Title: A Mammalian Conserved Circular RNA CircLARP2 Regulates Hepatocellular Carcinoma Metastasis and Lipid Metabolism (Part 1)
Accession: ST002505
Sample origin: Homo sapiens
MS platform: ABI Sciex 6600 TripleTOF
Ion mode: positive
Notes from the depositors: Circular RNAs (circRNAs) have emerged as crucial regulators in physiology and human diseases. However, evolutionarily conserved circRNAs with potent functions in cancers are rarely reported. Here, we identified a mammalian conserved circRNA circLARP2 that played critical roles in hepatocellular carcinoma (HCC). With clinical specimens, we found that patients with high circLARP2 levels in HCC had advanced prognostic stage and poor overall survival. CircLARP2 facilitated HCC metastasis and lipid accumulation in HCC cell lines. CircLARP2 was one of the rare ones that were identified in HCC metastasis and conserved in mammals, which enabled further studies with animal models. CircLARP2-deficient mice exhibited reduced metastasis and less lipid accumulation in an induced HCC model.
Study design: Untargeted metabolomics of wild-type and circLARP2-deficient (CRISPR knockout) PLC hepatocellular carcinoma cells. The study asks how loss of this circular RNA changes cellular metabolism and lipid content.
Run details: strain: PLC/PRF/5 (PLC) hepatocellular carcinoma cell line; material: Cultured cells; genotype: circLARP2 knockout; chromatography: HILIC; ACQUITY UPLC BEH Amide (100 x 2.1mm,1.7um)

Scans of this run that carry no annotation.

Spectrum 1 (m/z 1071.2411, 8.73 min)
955.2827/1.00
1068.0917/1.00
1068.2249/1.00
955.1828/0.75
1067.8529/0.75
1067.9814/0.75
1068.3213/0.75
955.1003/0.50
955.3218/0.50
955.4130/0.50
955.6129/0.50
1067.7059/0.50
1067.7289/0.50
1067.7841/0.50
1067.8253/0.50
1068.1469/0.50
1068.1881/0.50
1068.2754/0.50
1068.3580/0.50
1068.3856/0.50
1069.6123/0.50

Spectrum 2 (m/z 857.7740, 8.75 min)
857.7695/1.00
817.5614/0.25
817.4409/0.20
72.0821/0.20
260.1033/0.18
817.7061/0.18
129.1024/0.08
817.3243/0.08
817.8186/0.08
102.0585/0.07
373.1795/0.07
678.3901/0.07
678.7305/0.07
679.0491/0.07
104.0542/0.05
187.1375/0.05
229.1192/0.05
243.0791/0.05
261.1082/0.05
619.3156/0.05
619.3401/0.05
682.6534/0.05
682.8994/0.05
725.9489/0.05
815.2046/0.05
817.9472/0.05
831.3403/0.05
838.4662/0.05

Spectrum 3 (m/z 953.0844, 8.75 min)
953.0817/1.00
857.6543/0.03
857.6831/0.03
857.7983/0.03
949.8958/0.03
950.0128/0.03
86.0961/0.02
184.0782/0.02
243.1338/0.02
260.1010/0.02
260.1101/0.02
732.4339/0.02
857.4897/0.02
857.5679/0.02
857.7572/0.02
857.8889/0.02
903.4946/0.02
933.9388/0.02
933.9647/0.02
934.2137/0.02
934.3641/0.02
949.6576/0.02
949.7442/0.02
949.7832/0.02
949.8655/0.02
949.9175/0.02
950.0820/0.02
950.1557/0.02

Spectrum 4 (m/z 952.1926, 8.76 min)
952.1882/1.00
949.4411/0.06
949.5494/0.04
838.9830/0.03
949.3286/0.03
949.3545/0.03
949.4758/0.03
949.6447/0.03
949.2159/0.02
949.3935/0.02
950.3116/0.02
950.5196/0.02
950.6409/0.02

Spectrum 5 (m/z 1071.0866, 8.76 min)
952.4138/1.00
952.5222/1.00
952.2880/0.79
1067.9904/0.60
952.5612/0.40
952.6263/0.40
952.7347/0.40
952.8561/0.40
1067.8342/0.40
1067.8894/0.40
1068.0455/0.40
1068.0868/0.40
1068.1235/0.40
1068.2476/0.40
104.1073/0.21
184.0706/0.21
419.0294/0.21
731.3998/0.21
884.5037/0.21
952.0885/0.21
952.1796/0.21
952.4441/0.21
952.7564/0.21
1013.0839/0.21
1061.9554/0.21
1064.5856/0.21
1067.7471/0.21
1067.7930/0.21

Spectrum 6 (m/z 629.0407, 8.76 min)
104.1043/1.00
389.1148/1.00
531.0521/1.00
104.1129/0.67
206.0667/0.67
367.1422/0.67
389.1425/0.67
411.1132/0.67
433.0758/0.67
531.0359/0.67
629.0468/0.67
70.0634/0.33
184.0666/0.33
206.0384/0.33
206.0546/0.33
347.9960/0.33
374.0103/0.33
374.0402/0.33
389.0927/0.33
433.0670/0.33
433.1051/0.33
445.9406/0.33
453.9587/0.33
471.9814/0.33
512.7575/0.33
513.0439/0.33

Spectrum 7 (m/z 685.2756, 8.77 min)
263.1442/1.00
607.3055/0.74
641.2897/0.74
607.3298/0.59
641.3146/0.59
70.0611/0.29
429.0933/0.29
430.0778/0.29
430.0952/0.29
564.2789/0.29
598.2836/0.29
84.0418/0.15
184.0571/0.15
184.0761/0.15
222.0719/0.15
222.0907/0.15
355.0436/0.15
430.1156/0.15
581.3162/0.15
598.2355/0.15
629.8294/0.15
664.3462/0.15

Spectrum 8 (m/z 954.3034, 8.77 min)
954.2960/1.00
951.8708/0.03
952.1874/0.03
104.0498/0.01
120.0786/0.01
184.0647/0.01
685.3062/0.01
731.9199/0.01
856.0328/0.01
936.2241/0.01
950.8956/0.01
951.0820/0.01
951.1123/0.01
951.1730/0.01
951.3377/0.01
951.3897/0.01
951.4374/0.01
951.6238/0.01
952.6124/0.01

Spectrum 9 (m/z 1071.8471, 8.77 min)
1071.8505/1.00
954.3046/0.03
954.5477/0.03
953.9747/0.02
954.1787/0.02
954.3958/0.02
954.6432/0.02
954.7388/0.02
954.7561/0.02
1068.2512/0.02
1068.4670/0.02
1068.4993/0.02
156.0776/0.01
187.1411/0.01
619.3325/0.01
953.8575/0.01
954.0529/0.01
954.0876/0.01
954.2308/0.01
954.4479/0.01
954.5000/0.01
1053.8281/0.01
1064.8368/0.01
1067.4614/0.01
1068.3385/0.01
1068.5314/0.01
1068.5635/0.01
1069.2113/0.01

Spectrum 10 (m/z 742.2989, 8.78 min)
742.2932/1.00
263.1305/0.05
613.1477/0.05
682.2600/0.05
725.2404/0.05

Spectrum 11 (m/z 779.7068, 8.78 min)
104.0556/1.00
260.0963/1.00
726.7246/1.00
726.8345/1.00
70.0681/0.67
72.0797/0.67
86.0961/0.67
104.0470/0.67
700.3861/0.67
779.7022/0.67
72.0880/0.33
84.0405/0.33
84.0805/0.33
102.0570/0.33
129.1055/0.33
186.1160/0.33
201.1183/0.33
211.0997/0.33
229.1169/0.33
260.1212/0.33
262.1035/0.33
263.0941/0.33
358.1642/0.33
373.2145/0.33
720.3217/0.33
725.8915/0.33
726.6072/0.33
727.0732/0.33

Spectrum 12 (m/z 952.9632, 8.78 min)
952.9681/1.00
184.0704/0.03
817.3196/0.03
934.0668/0.03
949.7390/0.03
949.9902/0.03
260.0963/0.01
260.1076/0.01
676.3670/0.01
726.7246/0.01
779.5139/0.01
803.6699/0.01
817.1790/0.01
817.5406/0.01
832.6245/0.01
840.0042/0.01
875.5279/0.01
913.9016/0.01
925.0654/0.01
926.0530/0.01
933.9208/0.01
934.2129/0.01
934.8787/0.01
934.9389/0.01
938.6377/0.01
947.0300/0.01
947.8345/0.01
949.6351/0.01

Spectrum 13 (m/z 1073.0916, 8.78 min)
1073.0837/1.00
952.7338/0.10
952.6341/0.07
952.8553/0.05
952.9767/0.05
1069.8547/0.05
1069.8730/0.05
84.0779/0.02
952.3999/0.02
952.5040/0.02
952.5907/0.02
952.9333/0.02
953.0418/0.02
953.0939/0.02
953.1980/0.02
953.3585/0.02
953.4106/0.02
956.7632/0.02
1037.0988/0.02
1058.2074/0.02
1069.5743/0.02
1069.7397/0.02
1069.9604/0.02

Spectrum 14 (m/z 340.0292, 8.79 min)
262.9482/1.00
86.0987/0.29
184.0666/0.27
185.0726/0.17
280.9467/0.17
322.0159/0.17
218.9210/0.13
236.9333/0.13
322.0310/0.13
70.0658/0.09
109.0259/0.09
124.9954/0.09
185.0860/0.09
46.0622/0.04
56.0478/0.04
59.0472/0.04
60.0786/0.04
71.0703/0.04
84.0843/0.04
104.1086/0.04
110.0716/0.04
116.0750/0.04
127.0445/0.04
236.9117/0.04
244.9358/0.04
262.1421/0.04
280.8690/0.04

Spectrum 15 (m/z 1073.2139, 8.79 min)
1069.9740/1.00
1069.7120/0.67
1069.8636/0.67
184.0666/0.33
1024.0840/0.33
1024.6101/0.33
1036.9447/0.33
1055.7629/0.33
1064.8595/0.33
1067.8468/0.33
1068.0902/0.33
1068.3474/0.33
1069.6063/0.33
1069.6844/0.33
1069.7902/0.33
1070.0613/0.33
1070.1165/0.33
1070.1487/0.33
1070.2773/0.33
1071.0222/0.33
1071.3074/0.33

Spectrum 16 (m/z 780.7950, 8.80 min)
728.1766/1.00
728.2866/0.76
728.3928/0.60
72.0821/0.58
260.1100/0.57
728.5179/0.46
104.0542/0.39
780.7938/0.37
728.0818/0.35
70.0670/0.32
129.0992/0.23
187.1451/0.22
84.0444/0.20
86.0909/0.17
102.0613/0.17
602.3536/0.17
619.3538/0.17
686.1345/0.17
686.3959/0.17
84.0831/0.14
184.0781/0.14
201.1224/0.14
243.0812/0.14
261.1172/0.14
373.1848/0.14
602.6882/0.14
619.3224/0.14
732.9547/0.14

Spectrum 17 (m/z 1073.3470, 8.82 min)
1073.3375/1.00
1069.9840/0.01
1070.1265/0.01
1070.1678/0.01
1069.6071/0.01
1069.8416/0.01
1069.9564/0.01
1070.0944/0.01
1070.2322/0.01
1069.7358/0.01
1069.8966/0.01
1069.9150/0.01
1070.2598/0.01
1070.3242/0.01

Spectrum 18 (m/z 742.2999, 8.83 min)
742.3004/1.00
263.1418/0.03
70.0658/0.03
725.2740/0.03
739.9668/0.03
104.1100/0.02
184.0703/0.02
222.0403/0.02
613.1960/0.02
725.3232/0.02
736.0349/0.02
739.9821/0.02
740.0127/0.02
86.0908/0.01
120.0770/0.01
129.0591/0.01
130.0412/0.01
175.1128/0.01
185.1031/0.01
209.0913/0.01
228.1033/0.01
312.1621/0.01
314.9590/0.01
355.0619/0.01
359.1620/0.01
360.0894/0.01
484.1108/0.01
686.3693/0.01

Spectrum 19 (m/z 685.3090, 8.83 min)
641.2750/1.00
263.1418/0.66
607.2775/0.50
641.3320/0.38
598.2661/0.22
430.0717/0.16
430.0950/0.16
70.0669/0.11
184.0684/0.11
355.0619/0.11
356.0715/0.11
429.0989/0.11
564.2752/0.11
598.2180/0.11
598.2317/0.11
683.1445/0.11
84.0804/0.05
86.0908/0.05
104.0483/0.05
126.0501/0.05
155.0785/0.05
168.0486/0.05
203.1460/0.05
206.0544/0.05
221.0844/0.05
245.0919/0.05
263.9333/0.05
295.1188/0.05

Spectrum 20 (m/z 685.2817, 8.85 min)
685.2792/1.00
641.2992/0.18
607.3183/0.17
263.1529/0.16
598.2448/0.04
564.2479/0.03
510.1919/0.02
598.2207/0.02
221.0758/0.02
246.1200/0.02
389.1031/0.02
429.0751/0.02
429.1071/0.02
430.0712/0.02
430.0828/0.02
598.2757/0.02
607.3633/0.02
70.0621/0.01
86.0946/0.01
104.1013/0.01
186.0927/0.01
221.1092/0.01
222.0882/0.01
246.1377/0.01
262.3260/0.01
282.0473/0.01
291.1176/0.01
296.0921/0.01

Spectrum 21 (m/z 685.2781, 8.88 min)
685.2806/1.00
263.1443/0.23
641.3183/0.21
607.2849/0.13
598.2529/0.03
598.2941/0.03
246.1161/0.02
564.2457/0.02
70.0611/0.01
430.0924/0.01
598.2701/0.01
668.2675/0.01
683.1378/0.01
683.1965/0.01
104.1072/0.01
136.0773/0.01
161.0961/0.01
176.0924/0.01
187.1470/0.01
206.0526/0.01
221.0721/0.01
221.1118/0.01
222.0803/0.01
355.0781/0.01
356.0612/0.01
429.0643/0.01
472.2106/0.01
510.2057/0.01

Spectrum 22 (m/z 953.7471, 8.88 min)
953.7407/1.00
950.9956/0.05
950.9609/0.04
951.1126/0.04
838.9662/0.02
951.0129/0.02
951.0779/0.02
951.1516/0.02
951.2296/0.02
951.2686/0.02
951.3423/0.02
952.1833/0.02

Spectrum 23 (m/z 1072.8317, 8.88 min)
1072.8309/1.00
953.8492/0.12
954.0922/0.12
953.9750/0.09
954.2181/0.09
1069.8550/0.09
953.7580/0.06
1069.4781/0.06
1069.6206/0.06
1069.7217/0.06
1069.8136/0.06
1069.9976/0.06
184.0628/0.03
954.1096/0.03
954.2962/0.03
956.8895/0.03
1050.7151/0.03
1055.7316/0.03
1069.1106/0.03
1069.5333/0.03
1069.5792/0.03
1069.7585/0.03
1069.9377/0.03
1070.7975/0.03
1070.9677/0.03
1071.2896/0.03

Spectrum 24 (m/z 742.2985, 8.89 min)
742.3049/1.00
263.1580/0.06
725.2899/0.05
263.1329/0.03
739.9943/0.03
86.0961/0.02
104.1029/0.02
184.0647/0.02
206.0607/0.02
246.1294/0.02
367.1315/0.02
484.1081/0.02
613.1548/0.02
614.3210/0.02
643.9972/0.02
665.2739/0.02
724.1701/0.02
725.2482/0.02
739.9637/0.02
740.0363/0.02
740.5066/0.02

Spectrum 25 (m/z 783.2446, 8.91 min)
685.2505/1.00
783.2488/0.73
72.0796/0.58
84.0765/0.58
129.1038/0.58
260.1051/0.58
685.3093/0.58
70.0657/0.44
86.0921/0.44
104.0498/0.44
187.1468/0.44
261.1055/0.44
373.1925/0.44
678.7331/0.44
732.9423/0.44
56.0509/0.29
84.0431/0.29
101.0699/0.29
102.0513/0.29
129.1150/0.29
149.0742/0.29
229.1039/0.29
685.3461/0.29
685.8834/0.29
686.1594/0.29
686.3913/0.29
686.6453/0.29
686.8995/0.29

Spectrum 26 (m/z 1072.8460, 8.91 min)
1069.6057/1.00
1069.7297/1.00
783.1584/0.50
1069.5229/0.50
1069.7620/0.50
1069.8354/0.50
1069.8723/0.50
1069.9596/0.50
1070.0010/0.50
1070.0929/0.50

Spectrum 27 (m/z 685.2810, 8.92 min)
685.2870/1.00
641.2925/0.20
263.1462/0.17
607.2979/0.13
598.2314/0.03
564.2649/0.02
246.1158/0.01
683.1331/0.01
104.1028/0.01
184.0683/0.01
221.1219/0.01
356.0686/0.01
430.1006/0.01
668.2484/0.01
668.2629/0.01
683.1882/0.01
70.0610/0.01
176.0847/0.01
184.0778/0.01
186.0890/0.01
204.0682/0.01
241.0715/0.01
244.1116/0.01
341.0110/0.01
342.0081/0.01
361.1459/0.01
429.0666/0.01
466.2013/0.01

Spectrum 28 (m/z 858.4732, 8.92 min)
858.4675/1.00
819.0671/0.43
818.8138/0.31
260.1141/0.13
819.1918/0.12
818.9505/0.12
72.0820/0.08
635.3599/0.08
102.0569/0.06
602.3215/0.06
602.6802/0.06
635.6965/0.06
635.7106/0.06
678.3851/0.06
679.0403/0.06
686.3947/0.06
819.2159/0.06
819.3205/0.06
856.8873/0.06
102.0612/0.05
129.0958/0.05
229.1187/0.05
260.0959/0.05
603.0114/0.05
636.0472/0.05
678.7072/0.05
686.1444/0.05
831.0145/0.05

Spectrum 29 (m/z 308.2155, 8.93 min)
70.0622/1.00
76.0202/1.00
84.0469/1.00
84.0779/1.00
98.0943/1.00
116.0144/1.00
142.0323/1.00
162.0284/1.00
58.9943/0.50
68.0491/0.50
72.0773/0.50
92.0149/0.50
115.0840/0.50
131.9939/0.50
146.9782/0.50
162.0158/0.50
185.1242/0.50
239.1555/0.50
239.1772/0.50
248.9259/0.50

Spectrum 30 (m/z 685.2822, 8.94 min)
685.2838/1.00
263.1486/0.21
641.2858/0.20
607.3225/0.15
598.2661/0.04
598.2386/0.04
564.2686/0.01
221.1241/0.01
246.1181/0.01
429.0902/0.01
668.2415/0.01
683.1188/0.01
176.0923/0.01
186.0852/0.01
643.2551/0.01

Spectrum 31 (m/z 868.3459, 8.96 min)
868.3442/1.00
685.2759/0.51
184.0702/0.09
104.1056/0.06
790.3868/0.06
850.8347/0.06
858.6733/0.06
858.8916/0.06
175.1145/0.03
175.1257/0.03
185.0763/0.03
206.0644/0.03
222.0297/0.03
367.1282/0.03
425.2098/0.03
471.2210/0.03
591.2950/0.03
627.3062/0.03
641.2675/0.03
641.3138/0.03
641.3351/0.03
673.0191/0.03
770.1409/0.03
770.7026/0.03
780.6432/0.03
781.3148/0.03
789.4351/0.03
811.2316/0.03

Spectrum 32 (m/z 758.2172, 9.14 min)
281.0406/1.00
429.0899/1.00
503.0945/1.00
355.0670/0.79
503.0851/0.79
86.0960/0.50
147.0650/0.50
429.0521/0.50
503.1324/0.50
70.0645/0.29
104.0497/0.29
104.1028/0.29
184.0626/0.29
206.0543/0.29
221.0718/0.29
243.1202/0.29
263.1371/0.29
295.1114/0.29
341.0032/0.29
369.1342/0.29
415.0483/0.29
429.1248/0.29
561.9374/0.29
594.2751/0.29
660.1037/0.29
661.3607/0.29
685.2502/0.29
685.2833/0.29

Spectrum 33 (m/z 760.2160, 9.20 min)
505.1048/1.00
281.0503/0.79
505.1205/0.79
184.0685/0.50
206.0485/0.50
503.1139/0.50
44.0504/0.29
70.0587/0.29
70.0658/0.29
175.1352/0.29
221.0782/0.29
355.0382/0.29
355.0620/0.29
371.1216/0.29
429.0757/0.29
429.1019/0.29
431.0807/0.29
621.3763/0.29
700.0178/0.29
743.1777/0.29

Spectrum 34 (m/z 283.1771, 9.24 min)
45.0313/1.00
71.0465/1.00
89.0599/1.00
97.0268/1.00
120.9716/1.00
145.0609/1.00
151.0933/1.00
46.0669/0.57
57.0717/0.57
70.0609/0.57
72.0724/0.57
84.0764/0.57
98.0246/0.57
98.0511/0.57
102.0483/0.57
110.0685/0.57
113.0786/0.57
118.9155/0.57
134.0633/0.57
139.0585/0.57
151.1123/0.57
165.0724/0.57
179.9863/0.57
185.0704/0.57
186.0811/0.57
187.0773/0.57
200.9186/0.57
201.1318/0.57

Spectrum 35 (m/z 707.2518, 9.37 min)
629.3071/1.00
184.0741/0.79
285.1215/0.79
285.1428/0.79
629.2401/0.79
629.2718/0.79
673.2599/0.79
690.2291/0.79
70.0646/0.50
104.1057/0.50
591.0424/0.50
689.2548/0.50
690.2918/0.50
86.0960/0.29
104.0483/0.29
112.0872/0.29
120.0631/0.29
136.0657/0.29
146.9884/0.29
186.0871/0.29
187.1314/0.29
206.0443/0.29
312.1074/0.29
389.1228/0.29
445.1334/0.29
487.9180/0.29
551.0613/0.29
574.2225/0.29

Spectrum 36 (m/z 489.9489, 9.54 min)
489.9467/1.00
84.0804/0.27
339.2175/0.27
70.0586/0.22
184.0758/0.22
461.2626/0.22
46.0622/0.14
86.0999/0.14
104.1056/0.14
164.9298/0.14
170.1095/0.14
206.0462/0.14
242.1482/0.14
242.1723/0.14
306.8836/0.14
310.9068/0.14
412.8610/0.14
412.8839/0.14
430.8643/0.14
460.9427/0.14
72.0820/0.08
88.0840/0.08
100.1072/0.08
115.0869/0.08
136.0738/0.08
184.0854/0.08
185.0743/0.08
197.1067/0.08

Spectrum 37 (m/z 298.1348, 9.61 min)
239.1139/1.00
193.1065/0.86
166.0959/0.46
136.0639/0.40
178.0911/0.31
178.1024/0.22
61.0090/0.11
121.0814/0.11
122.0777/0.11
133.0679/0.11
165.0869/0.11
88.0207/0.06
89.0573/0.06
116.0461/0.06
117.0443/0.06
133.0727/0.06
148.0276/0.06
148.0806/0.06
160.0844/0.06
161.0655/0.06
194.0959/0.06
222.0841/0.06
222.0966/0.06

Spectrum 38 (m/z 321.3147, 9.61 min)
70.0633/1.00

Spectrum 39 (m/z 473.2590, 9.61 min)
59.0580/1.00
282.8456/1.00
399.2582/1.00

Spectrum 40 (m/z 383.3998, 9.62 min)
46.0631/1.00
128.1014/0.07
182.0775/0.07
183.0839/0.07
184.0739/0.07
198.1042/0.07
215.1283/0.07

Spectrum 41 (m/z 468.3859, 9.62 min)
45.0351/1.00
89.0613/1.00
133.0825/1.00
71.0845/0.33
164.9316/0.33
168.9550/0.33
177.1005/0.33
177.1117/0.33
206.0664/0.33
228.0288/0.33
283.1742/0.33
347.9824/0.33
348.0112/0.33
390.8708/0.33

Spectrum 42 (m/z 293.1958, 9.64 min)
69.0672/1.00
86.0569/1.00
101.0529/1.00
132.0681/1.00

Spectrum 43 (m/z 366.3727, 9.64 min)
69.0683/1.00
86.0908/1.00
97.0948/1.00

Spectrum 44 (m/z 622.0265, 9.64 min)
622.0207/1.00
620.0911/0.02
72.0808/0.01
539.9615/0.01
539.9844/0.01
603.8297/0.01
620.1226/0.01

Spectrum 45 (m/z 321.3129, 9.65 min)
57.0707/1.00
95.0851/1.00
164.9227/1.00
164.9335/1.00
201.0404/1.00

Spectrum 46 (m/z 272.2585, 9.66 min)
150.9760/1.00
184.0702/1.00
254.2415/1.00
86.0973/0.67
58.0644/0.33
70.0563/0.33
70.0657/0.33
83.0604/0.33
104.0741/0.33
124.9984/0.33
137.0739/0.33
138.0893/0.33
152.0641/0.33
167.9994/0.33
175.1108/0.33
186.9142/0.33
218.9271/0.33
254.2527/0.33

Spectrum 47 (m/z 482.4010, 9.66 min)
89.0547/1.00
89.0680/0.50
133.0890/0.50
283.1625/0.50
283.1909/0.50
384.8739/0.50

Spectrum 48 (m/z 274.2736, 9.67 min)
106.0850/1.00
102.0910/0.25
232.1707/0.25

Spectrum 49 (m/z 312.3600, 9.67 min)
312.3434/1.00
312.3658/1.00
312.3136/0.50

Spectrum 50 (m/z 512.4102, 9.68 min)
133.0858/1.00
89.0600/0.50
327.2161/0.50
133.0729/0.25
206.0484/0.25
221.1325/0.25
327.1830/0.25
495.3805/0.25

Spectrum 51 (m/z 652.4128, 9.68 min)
133.0956/1.00
448.9484/1.00
652.4185/1.00
89.0561/0.50
133.0826/0.50
448.9693/0.50
448.9931/0.50
635.3922/0.50
